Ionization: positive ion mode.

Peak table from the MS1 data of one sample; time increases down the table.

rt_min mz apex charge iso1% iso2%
13.67 270.100 1.2e1 - - -
13.67 483.266 1.6e1 - - -
13.68 506.252 1.5e1 - - -
13.68 337.276 1.5e1 - - -
13.69 141.987 4.6e1 - - -
13.69 142.989 1.5e1 - - -
13.70 243.887 3.9e1 - - -
13.70 117.962 1.1e1 - - -
13.74 140.994 3.5e1 - - -
13.74 141.959 2.2e1 - - -
13.74 282.906 8.1e0 - - -
13.76 286.904 8.1e0 - - -
13.77 241.887 2.0e1 - - -
13.77 284.912 2.0e1 - - -
13.78 340.360 2.4e1 - - -
13.78 541.190 1.0e1 - - -
13.79 140.956 9.2e0 - - -
13.82 539.189 2.3e1 - - -
13.82 312.267 1.6e1 - - -
13.83 256.914 1.1e1 - - -
13.83 592.585 8.1e0 - - -
13.83 186.980 3.4e1 - - -
13.83 113.017 2.9e1 - - -
13.83 483.269 1.2e1 - - -
13.83 166.993 9.1e0 - - -
13.84 165.991 2.4e1 - - -
13.84 144.987 1.0e1 - - -
13.85 141.983 3.7e1 - - -
13.85 223.992 2.4e1 - - -
13.85 113.965 1.8e1 - - -
13.86 100.012 1.9e1 - - -
13.86 312.260 1.7e1 - - -
13.87 125.967 8.1e0 - - -
13.88 182.965 3.3e1 - - -
13.88 245.882 1.8e1 - - -
13.88 149.029 1.1e1 - - -
13.89 142.992 2.1e1 - - -
13.89 313.911 1.4e1 - - -
13.89 178.990 9.7e0 - - -
13.91 337.270 9.1e0 - - -
13.92 286.907 1.6e1 - - -
13.92 114.016 1.2e1 - - -
13.92 566.558 1.0e1 - - -
13.93 141.961 2.7e1 - - -
13.94 117.961 1.6e1 - - -
13.94 291.901 1.3e1 - - -
13.94 138.984 1.2e1 - - -
13.94 244.886 9.9e0 - - -
13.95 145.955 2.7e1 - - -
13.95 313.907 1.3e1 - - -
13.96 100.011 2.2e1 - - -
13.96 340.364 1.5e1 - - -
13.98 140.995 4.3e1 - - -
13.99 158.964 2.3e1 - - -
13.99 443.335 1.4e1 - - -
14.00 137.966 1.0e1 - - -
14.00 165.993 1.8e1 - - -
14.01 182.964 3.6e1 - - -
14.01 101.507 1.7e1 - - -
14.03 156.991 1.4e1 - - -
14.03 128.951 1.3e1 - - -
14.04 138.976 1.0e1 - - -
14.04 466.437 1.0e1 - - -
14.04 124.963 8.1e0 - - -
14.05 186.985 3.1e1 - - -
14.05 284.912 2.4e1 - - -
14.05 540.555 8.9e0 - - -
14.06 144.981 1.6e1 - - -
14.07 141.956 2.7e1 - - -
14.07 256.913 1.8e1 - - -
14.07 188.980 9.1e0 - - -
14.07 839.581 8.1e0 - - -
14.09 114.013 1.2e1 - - -
14.09 100.957 9.1e0 - - -
14.10 115.966 3.3e1 - - -
14.11 101.010 1.3e1 - - -
14.11 715.192 1.0e1 - - -
14.11 632.612 9.1e0 - - -
14.11 182.192 9.1e0 - - -
14.12 399.313 1.8e1 - - -
14.12 443.335 1.8e1 - - -
14.13 377.321 1.3e1 - - -
14.13 149.025 1.2e1 - - -
14.13 138.971 8.3e0 - - -
14.14 113.964 1.6e1 - - -
14.14 355.283 1.4e1 - - -
14.14 128.956 8.1e0 - - -
14.15 141.985 4.3e1 - - -
14.15 245.882 2.7e1 - - -
14.15 154.976 1.5e1 - - -
14.15 178.991 1.0e1 - - -
14.16 101.070 2.1e1 - - -
14.16 165.989 1.7e1 - - -
14.16 113.015 3.9e1 - - -
14.16 244.895 1.1e1 - - -
14.16 160.982 9.1e0 - - -
14.17 531.389 1.2e1 - - -
14.17 114.015 9.1e0 - - -
14.19 142.993 1.6e1 - - -
14.19 101.013 1.1e1 - - -
14.20 182.967 3.0e1 - - -
14.20 335.160 1.5e1 - - -
14.20 550.523 1.1e1 - - -
14.20 138.981 1.0e1 - - -
14.20 185.993 1.0e1 - - -
14.20 352.316 1.0e1 - - -
14.20 100.956 1.0e1 - - -
14.21 552.547 1.1e1 - - -
14.21 101.008 1.1e1 - - -
14.21 604.574 9.1e0 - - -
14.22 142.990 2.0e1 - - -
14.22 156.992 1.4e1 - - -
14.22 154.966 1.0e1 - - -
14.23 284.907 2.1e1 - - -
14.23 279.235 2.1e1 - - -
14.23 144.980 2.1e1 - - -
14.25 618.591 8.1e0 - - -
14.25 113.518 8.1e0 - - -
14.25 285.912 8.1e0 - - -
14.26 245.887 1.7e1 - - -
14.26 552.555 1.1e1 - - -
14.26 578.565 1.0e1 - - -
14.26 596.618 1.0e1 - - -
14.27 165.992 2.4e1 - - -
14.27 610.608 8.1e0 - - -
14.28 355.280 2.0e1 - - -
14.28 399.302 1.6e1 - - -
14.28 137.969 9.1e0 - - -
14.29 115.967 3.0e1 - - -
14.29 241.885 1.8e1 - - -
14.29 286.904 1.3e1 - - -
14.29 602.557 9.1e0 - - -
14.30 256.914 1.8e1 - - -
14.32 284.912 2.3e1 - - -
14.32 273.171 1.2e1 - - -
14.32 293.882 8.1e0 - - -
14.33 113.966 1.7e1 - - -
14.33 158.966 1.7e1 - - -
14.33 156.987 1.4e1 - - -
14.34 564.552 1.7e1 - - -
14.35 487.363 2.0e1 - - -
14.35 125.966 8.1e0 - - -
14.36 186.980 4.2e1 - - -
14.37 648.634 1.4e1 - - -
14.37 578.562 1.3e1 - - -
14.38 522.497 1.3e1 - - -
14.38 154.964 9.9e0 - - -
14.38 443.339 2.2e1 - - -
14.39 256.915 1.2e1 - - -
14.40 399.310 2.3e1 - - -
14.40 422.380 1.7e1 - - -
14.40 576.544 1.1e1 - - -
14.40 408.362 1.1e1 - - -
14.40 313.908 1.0e1 - - -
14.40 124.967 1.0e1 - - -
14.40 550.529 9.1e0 - - -
14.41 636.643 1.4e1 - - -
14.41 138.977 1.2e1 - - -
14.41 454.440 1.2e1 - - -
14.41 590.572 1.1e1 - - -
14.41 146.981 9.1e0 - - -
14.41 258.913 9.1e0 - - -
14.42 594.589 1.4e1 - - -
14.42 293.889 1.3e1 - - -
14.43 142.990 2.3e1 - - -
14.43 114.017 9.8e0 - - -
14.43 141.982 4.6e1 - - -
14.43 223.991 2.6e1 - - -
14.43 156.988 1.1e1 - - -
14.43 125.970 1.1e1 - - -
14.44 566.562 1.3e1 - - -
14.44 101.509 1.1e1 - - -
14.45 520.476 1.2e1 - - -
14.45 291.881 1.0e1 - - -
14.46 618.588 1.3e1 - - -
14.46 110.016 1.3e1 - - -
14.47 534.492 1.4e1 - - -
14.48 115.964 2.7e1 - - -
14.48 506.252 1.2e1 - - -
14.49 115.968 3.2e1 - - -
14.49 355.280 2.0e1 - - -
14.49 101.505 1.4e1 - - -
14.49 576.539 1.1e1 - - -
14.50 101.071 2.4e1 - - -
14.50 580.586 1.3e1 - - -
14.50 562.538 1.1e1 - - -
14.50 149.022 9.1e0 - - -
14.51 291.891 1.9e1 - - -
14.51 494.464 1.5e1 - - -
14.51 508.475 9.1e0 - - -
14.51 646.631 8.1e0 - - -
14.52 112.517 4.1e1 - - -
14.52 110.018 2.1e1 - - -
14.52 223.992 2.1e1 - - -
14.52 580.576 1.6e1 - - -
14.52 550.535 1.6e1 - - -
14.52 113.964 1.5e1 - - -
14.52 636.633 1.3e1 - - -
14.52 468.450 1.1e1 - - -
14.52 635.615 8.1e0 - - -
14.53 564.544 1.6e1 - - -
14.53 582.589 1.2e1 - - -
14.53 602.566 9.1e0 - - -
14.53 443.339 8.3e0 - - -
14.54 539.193 2.8e1 - - -
14.54 284.907 2.8e1 - - -
14.54 620.601 1.8e1 - - -
14.54 117.958 1.1e1 - - -
14.54 504.465 1.0e1 - - -
14.55 241.884 2.2e1 - - -
14.55 540.563 9.1e0 - - -
14.56 101.964 1.0e1 - - -
14.57 606.599 1.7e1 - - -
14.58 311.256 3.1e1 - - -
14.58 566.565 1.8e1 1 44 61
14.58 101.072 1.7e1 - - -
14.58 622.621 1.4e1 - - -
14.58 594.594 1.4e1 - - -
14.58 482.472 1.3e1 - - -
14.58 454.445 1.1e1 - - -
14.59 367.201 1.3e1 - - -
14.59 312.257 1.2e1 - - -
14.59 522.505 1.1e1 - - -
14.59 569.573 9.1e0 - - -
14.60 552.544 1.7e1 - - -
14.60 286.903 1.4e1 - - -
14.60 457.310 1.1e1 - - -
14.60 596.602 1.0e1 - - -
14.60 715.196 9.1e0 - - -
14.61 566.555 1.9e1 - - -
14.61 508.484 1.7e1 - - -
14.62 241.886 1.4e1 - - -
14.63 588.566 1.3e1 - - -
14.63 483.267 1.0e1 - - -
14.64 554.558 1.5e1 - - -
14.64 544.485 8.4e0 - - -
14.65 142.992 2.8e1 - - -
14.65 158.964 1.6e1 - - -
14.65 518.468 1.5e1 - - -
14.65 560.516 1.3e1 - - -
14.65 301.153 8.9e0 - - -
14.65 928.247 8.1e0 - - -
14.65 142.995 2.4e1 - - -
14.65 466.259 1.8e1 - - -
14.65 620.600 1.5e1 - - -
14.65 632.600 1.3e1 - - -
14.66 113.013 3.6e1 - - -
14.66 538.536 2.3e1 - - -
14.66 468.450 1.4e1 - - -
14.66 443.327 1.2e1 - - -
14.66 100.960 1.1e1 - - -
14.67 637.306 3.6e1 - - -
14.67 550.534 1.7e1 - - -
14.67 592.588 1.4e1 - - -
14.67 533.481 9.1e0 - - -
14.68 256.263 4.9e1 - - -
14.68 140.998 4.9e1 - - -
14.68 507.266 1.5e1 - - -
14.68 548.530 1.4e1 - - -
14.68 638.294 1.1e1 - - -
14.68 101.969 1.1e1 - - -
14.68 595.597 8.1e0 - - -
14.69 112.515 3.7e1 - - -
14.69 594.609 1.3e1 - - -
14.69 525.502 1.1e1 - - -
14.69 114.016 9.1e0 - - -
14.69 581.591 8.1e0 - - -
14.70 580.569 1.4e1 - - -
14.70 137.967 8.7e0 - - -
14.71 590.568 1.4e1 - - -
14.71 504.457 1.3e1 - - -
14.71 245.885 3.6e1 - - -
14.71 167.987 1.1e1 - - -
14.71 453.788 1.0e1 - - -
14.72 606.590 1.9e1 - - -
14.72 506.259 1.7e1 - - -
14.72 562.532 1.5e1 - - -
14.72 602.562 1.4e1 - - -
14.72 156.988 1.1e1 - - -
14.73 634.630 2.0e1 - - -
14.73 578.567 1.9e1 - - -
14.73 241.888 1.8e1 - - -
14.73 624.642 1.5e1 - - -
14.73 644.615 1.0e1 - - -
14.73 676.674 9.1e0 - - -
14.73 570.484 9.1e0 - - -
14.74 284.912 3.3e1 - - -
14.74 480.448 2.4e1 - - -
14.74 618.592 1.9e1 - - -
14.74 639.140 1.7e1 - - -
14.74 101.009 1.4e1 - - -
14.74 546.504 1.3e1 - - -
14.74 453.778 1.1e1 - - -
14.74 551.542 9.1e0 - - -
14.74 246.886 8.1e0 - - -
14.75 182.967 2.9e1 - - -
14.76 532.485 1.7e1 - - -
14.76 630.605 1.1e1 - - -
14.76 497.505 1.1e1 - - -
14.76 512.504 1.3e1 - - -
14.76 609.615 1.2e1 - - -
14.77 541.198 3.0e1 - - -
14.77 632.610 1.7e1 - - -
14.77 114.013 1.3e1 - - -
14.77 295.890 1.0e1 - - -
14.78 484.475 1.3e1 - - -
14.78 102.127 1.1e1 - - -
14.79 534.499 2.1e1 - - -
14.79 467.278 1.3e1 - - -
14.79 524.524 1.3e1 - - -
14.80 507.277 3.1e1 - - -
14.80 520.486 2.0e1 - - -
14.80 565.551 1.2e1 - - -
14.80 567.566 9.1e0 - - -
14.80 185.992 8.7e0 - - -
14.81 467.417 9.7e0 - - -
14.81 338.350 9.1e0 - - -
14.82 539.191 3.6e1 - - -
14.82 369.266 1.9e1 - - -
14.82 101.011 1.7e1 - - -
14.82 648.657 1.5e1 - - -
14.82 100.956 1.4e1 - - -
14.82 634.622 2.1e1 - - -
14.82 538.530 2.1e1 - - -
14.82 576.555 2.0e1 - - -
14.82 482.465 1.8e1 - - -
14.82 470.473 1.4e1 - - -
14.82 580.571 1.3e1 - - -
14.82 466.440 1.1e1 - - -
14.82 678.700 9.1e0 - - -
14.83 508.489 2.7e1 - - -
14.83 562.535 2.0e1 - - -
14.83 660.649 1.5e1 - - -
14.83 138.977 1.4e1 - - -
14.84 552.549 1.9e1 - - -
14.84 588.545 1.8e1 - - -
14.84 604.587 1.7e1 - - -
14.84 614.551 1.3e1 - - -
14.84 639.137 1.2e1 - - -
14.84 521.496 1.0e1 - - -
14.85 622.624 2.2e1 - - -
14.85 609.608 1.9e1 - - -
14.85 572.502 1.4e1 - - -
14.85 607.580 1.3e1 - - -
14.85 715.182 1.1e1 - - -
14.86 526.532 2.6e1 - - -
14.86 496.484 1.9e1 - - -
14.86 453.778 1.8e1 - - -
14.86 258.915 1.5e1 - - -
14.86 676.669 1.4e1 - - -
14.86 301.146 1.0e1 - - -
14.86 556.577 1.0e1 - - -
14.86 101.965 1.0e1 - - -
14.86 587.543 8.1e0 - - -
14.87 186.984 4.3e1 - - -
14.87 566.564 2.5e1 - - -
14.87 621.642 1.0e1 - - -
14.87 182.963 3.6e1 - - -
14.87 554.561 2.4e1 - - -
14.87 548.519 1.9e1 - - -
14.87 508.265 1.2e1 - - -
14.87 188.983 1.0e1 - - -
14.87 112.084 8.4e0 - - -
14.88 522.492 2.5e1 - - -
14.88 608.601 2.2e1 - - -
14.88 636.653 1.9e1 - - -
14.88 616.574 1.8e1 - - -
14.88 663.663 1.5e1 - - -
14.88 595.600 1.5e1 - - -
14.88 691.447 1.4e1 - - -
14.88 673.640 9.1e0 - - -
14.89 286.908 2.1e1 - - -
14.89 256.912 2.1e1 - - -
14.89 285.913 1.3e1 - - -
14.89 652.667 1.2e1 - - -
14.90 465.257 4.4e1 - - -
14.90 282.281 4.4e1 - - -
14.90 506.472 2.3e1 - - -
14.90 241.884 2.1e1 - - -
14.90 568.570 1.9e1 - - -
14.90 509.479 1.2e1 - - -
14.90 441.298 1.0e1 - - -
14.90 542.197 1.0e1 - - -
14.90 601.554 9.1e0 - - -
14.91 646.628 2.1e1 - - -
14.91 117.962 1.9e1 - - -
14.91 604.572 1.7e1 - - -
14.91 602.563 1.4e1 - - -
14.91 662.655 1.3e1 - - -
14.91 700.669 1.1e1 - - -
14.91 927.256 9.1e0 - - -
14.92 520.494 2.3e1 - - -
14.92 467.273 1.8e1 - - -
14.92 302.976 1.6e1 - - -
14.92 154.965 9.1e0 - - -
14.92 247.878 9.1e0 - - -
14.93 536.521 3.0e1 - - -
14.93 246.881 1.2e1 - - -
14.93 182.190 1.0e1 - - -
14.93 534.498 2.7e1 - - -
